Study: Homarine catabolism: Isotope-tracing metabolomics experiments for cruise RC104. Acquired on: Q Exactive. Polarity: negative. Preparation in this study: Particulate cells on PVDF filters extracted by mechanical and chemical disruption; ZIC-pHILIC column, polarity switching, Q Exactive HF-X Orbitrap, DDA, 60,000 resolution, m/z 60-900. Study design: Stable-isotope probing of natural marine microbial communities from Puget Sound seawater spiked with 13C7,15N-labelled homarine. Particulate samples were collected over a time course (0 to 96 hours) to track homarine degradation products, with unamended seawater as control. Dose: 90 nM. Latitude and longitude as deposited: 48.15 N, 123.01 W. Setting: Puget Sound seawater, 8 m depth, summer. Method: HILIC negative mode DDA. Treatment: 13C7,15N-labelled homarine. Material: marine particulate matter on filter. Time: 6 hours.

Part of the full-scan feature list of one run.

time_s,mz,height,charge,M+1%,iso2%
1419,345.8869,3.1e4,-,-,-
1419,199.0729,3.0e4,-,-,-
1419,186.0412,2.4e4,-,-,-
1420,142.9620,9.2e4,-,-,-
1420,300.8938,4.7e4,-,-,-
1420,136.0392,4.0e4,-,-,-
1420,236.0783,3.9e4,-,-,-
1421,176.0820,4.6e4,-,-,-
1421,183.0515,4.5e4,-,-,-
1421,193.0358,3.7e4,-,-,-
1421,162.0411,3.4e4,-,-,-
1421,124.0266,2.9e4,-,-,-
1421,204.0771,2.6e4,-,-,-
1422,191.0930,4.9e4,-,-,-
1422,495.8350,4.5e4,-,-,-
1422,131.0449,4.3e4,-,-,-
1422,229.0838,3.3e4,-,-,-
1424,83.9928,4.6e4,-,-,-
1425,133.0589,7.3e4,-,-,-
1425,106.0157,6.3e4,-,-,-
1425,61.1154,5.6e4,-,-,-
1425,103.0023,3.8e4,-,-,-
1425,237.0988,2.6e4,-,-,-
1425,181.0610,2.6e4,-,-,-
1426,61.0361,6.7e4,-,-,-
1426,206.0564,4.8e4,-,-,-
1426,201.0409,4.7e4,-,-,-
1426,194.0675,4.6e4,-,-,-
1426,152.0819,4.4e4,-,-,-
1426,226.0728,4.2e4,-,-,-
1426,101.9819,3.8e4,-,-,-
1426,82.0159,3.5e4,-,-,-
1426,151.0695,3.4e4,-,-,-
1426,132.0303,3.3e4,-,-,-
1426,192.0518,3.1e4,-,-,-
1426,186.0664,3.0e4,-,-,-
1426,225.0625,2.8e4,-,-,-
1426,153.0770,2.3e4,-,-,-
1427,198.0778,6.1e4,-,-,-
1427,96.9761,3.5e4,-,-,-
1427,158.0713,3.1e4,-,-,-
1428,174.0298,8.2e4,-,-,-
1428,161.0822,5.3e4,-,-,-
1428,125.0537,4.7e4,-,-,-
1429,230.1041,5.0e4,-,-,-
1429,87.0267,4.7e4,-,-,-
1431,114.9850,7.4e4,-,-,-
1431,159.0400,6.9e4,-,-,-
1431,174.0412,6.4e4,-,-,-
1431,121.0588,6.0e4,-,-,-
1431,169.0245,4.3e4,-,-,-
1432,106.0158,8.4e4,-,-,-
1432,122.0711,6.3e4,-,-,-
1432,146.0461,5.8e4,-,-,-
1432,99.0063,5.7e4,-,-,-
1432,145.0396,5.4e4,-,-,-
1432,144.0192,5.2e4,-,-,-
1432,107.0112,5.2e4,-,-,-
1432,233.0675,4.6e4,-,-,-
1432,169.0509,4.1e4,-,-,-
1432,229.0726,3.3e4,-,-,-
1433,206.0677,9.2e4,-,-,-
1433,151.0251,8.8e4,-,-,-
1433,164.0648,7.1e4,-,-,-
1433,151.0136,6.7e4,-,-,-
1433,206.9366,6.2e4,-,-,-
1433,188.0457,5.9e4,-,-,-
1433,199.0618,5.9e4,-,-,-
1433,119.0601,5.9e4,-,-,-
1433,108.0078,5.7e4,-,-,-
1433,109.0224,5.7e4,-,-,-
1433,165.0659,4.9e4,-,-,-
1433,142.0498,4.8e4,-,-,-
1433,246.0992,4.6e4,-,-,-
1433,157.0245,4.3e4,-,-,-
1433,137.0709,3.9e4,-,-,-
1433,231.0882,3.6e4,-,-,-
1434,71.0125,1.1e5,-,-,-
1434,122.0428,8.1e4,-,-,-
1434,247.9302,7.5e4,-,-,-
1434,230.0678,7.2e4,-,-,-
1434,184.0718,6.2e4,-,-,-
1434,95.0601,6.2e4,-,-,-
1434,61.0141,5.9e4,-,-,-
1434,61.0255,5.8e4,-,-,-
1434,157.1224,5.2e4,-,-,-
1434,176.0820,5.1e4,-,-,-
1435,200.9565,1.1e5,-,-,-
1435,248.9270,9.3e4,-,-,-
1435,89.0230,7.5e4,-,-,-
1435,80.0128,7.2e4,-,-,-
1435,106.0478,5.0e4,-,-,-
1435,123.7108,3.5e4,-,-,-
1436,204.0519,5.5e4,-,-,-
1436,167.0645,4.6e4,-,-,-
1437,219.0517,8.0e4,-,-,-
1437,61.0030,6.2e4,-,-,-
1437,215.0092,5.8e4,-,-,-
1437,179.0453,5.1e4,-,-,-
1437,211.2790,5.0e4,-,-,-
1437,212.8741,4.6e4,-,-,-
1438,142.0399,1.0e5,-,-,-
1438,200.0570,9.2e4,-,-,-
1438,304.4032,7.9e4,-,-,-
1438,158.9553,7.1e4,-,-,-
1438,238.9124,5.3e4,-,-,-
1438,192.0517,4.1e4,-,-,-
1439,107.0367,1.0e5,-,-,-
1439,244.0836,1.0e5,-,-,-
1439,85.0281,9.7e4,-,-,-
1439,208.0722,8.5e4,-,-,-
1439,484.8375,7.5e4,-,-,-
1439,93.0195,7.1e4,-,-,-
1439,288.8867,6.3e4,-,-,-
1439,161.0346,6.3e4,-,-,-
1439,119.0476,5.2e4,-,-,-
1439,94.0115,4.9e4,-,-,-
1440,192.0405,8.5e4,-,-,-
1440,98.0427,7.8e4,-,-,-
1440,211.0619,6.3e4,-,-,-
1440,251.4211,4.7e4,-,-,-
1440,390.3711,4.6e4,-,-,-
1441,500.8149,7.9e4,-,-,-
1441,484.8384,7.7e4,-,-,-
1441,112.0220,6.2e4,-,-,-
1442,185.0460,8.1e4,-,-,-
1442,124.9980,7.1e4,-,-,-
1442,128.0089,7.0e4,-,-,-
1442,410.8658,5.7e4,-,-,-
1443,160.0619,1.1e5,-,-,-
1443,216.0884,1.1e5,-,-,-
1443,106.0158,1.0e5,-,-,-
1443,220.0834,9.8e4,-,-,-
1443,164.0567,9.0e4,-,-,-
1443,147.0553,8.1e4,-,-,-
1443,147.0187,7.9e4,-,-,-
1443,197.0673,7.4e4,-,-,-
1443,84.0208,5.8e4,-,-,-
1444,153.0659,9.4e4,-,-,-
1444,139.0614,6.8e4,-,-,-
1444,165.0659,5.7e4,-,-,-
1445,153.0407,9.6e4,-,-,-
1445,219.0881,9.0e4,-,-,-
1445,117.0445,8.1e4,-,-,-
1445,131.0449,8.0e4,-,-,-
1445,118.0034,7.5e4,-,-,-
1445,97.0111,7.0e4,-,-,-
1445,235.0832,6.4e4,-,-,-
1445,193.0358,6.3e4,-,-,-
1445,114.0377,6.1e4,-,-,-
1445,160.9532,5.8e4,-,-,-
1445,508.8469,5.5e4,-,-,-
1446,121.0282,7.2e4,-,-,-
1446,203.9860,5.5e4,-,-,-
1447,164.0819,9.6e4,-,-,-
1447,304.9011,9.5e4,-,-,-
1447,206.0564,7.5e4,-,-,-
1447,163.0251,7.4e4,-,-,-
1447,486.8541,7.3e4,-,-,-
1447,82.0159,6.6e4,-,-,-
1447,124.0221,5.1e4,-,-,-
1448,284.4069,8.8e4,-,-,-
1448,61.1153,7.0e4,-,-,-
1448,136.0392,5.9e4,-,-,-
1449,378.8731,9.3e4,-,-,-
1449,266.9289,8.9e4,-,-,-
1449,257.9218,8.1e4,-,-,-
1450,238.9126,1.0e5,-,-,-
1450,151.0138,9.5e4,-,-,-
1450,112.9843,9.2e4,-,-,-
1450,125.0708,8.6e4,-,-,-
1450,188.0457,6.9e4,-,-,-
1451,399.8835,1.0e5,-,-,-
1451,108.0442,9.6e4,-,-,-
1451,173.0823,7.2e4,-,-,-
1451,184.0719,6.6e4,-,-,-
1452,337.3892,1.1e5,-,-,-
1452,107.0367,7.8e4,-,-,-
1452,84.0441,7.4e4,-,-,-
1452,129.0545,6.0e4,-,-,-
1453,61.0029,6.4e4,-,-,-
1453,100.0220,6.4e4,-,-,-
1454,172.0506,9.9e4,-,-,-
1455,621.7951,9.9e4,-,-,-
1455,138.0378,9.0e4,-,-,-
1455,114.0296,8.9e4,-,-,-
1455,134.9719,8.8e4,-,-,-
1455,61.0364,8.0e4,-,-,-
1455,183.9831,6.9e4,-,-,-
1455,93.0195,6.6e4,-,-,-
1456,130.0134,1.1e5,-,-,-
1456,258.9090,1.0e5,-,-,-
1456,141.0004,9.8e4,-,-,-
1456,342.3894,8.4e4,-,-,-
1456,123.6874,6.0e4,-,-,-
1457,80.0128,1.1e5,-,-,-
1457,524.8681,8.5e4,-,-,-
1457,98.0427,7.8e4,-,-,-
1457,228.0885,7.0e4,-,-,-
1457,186.0776,9.5e4,-,-,-
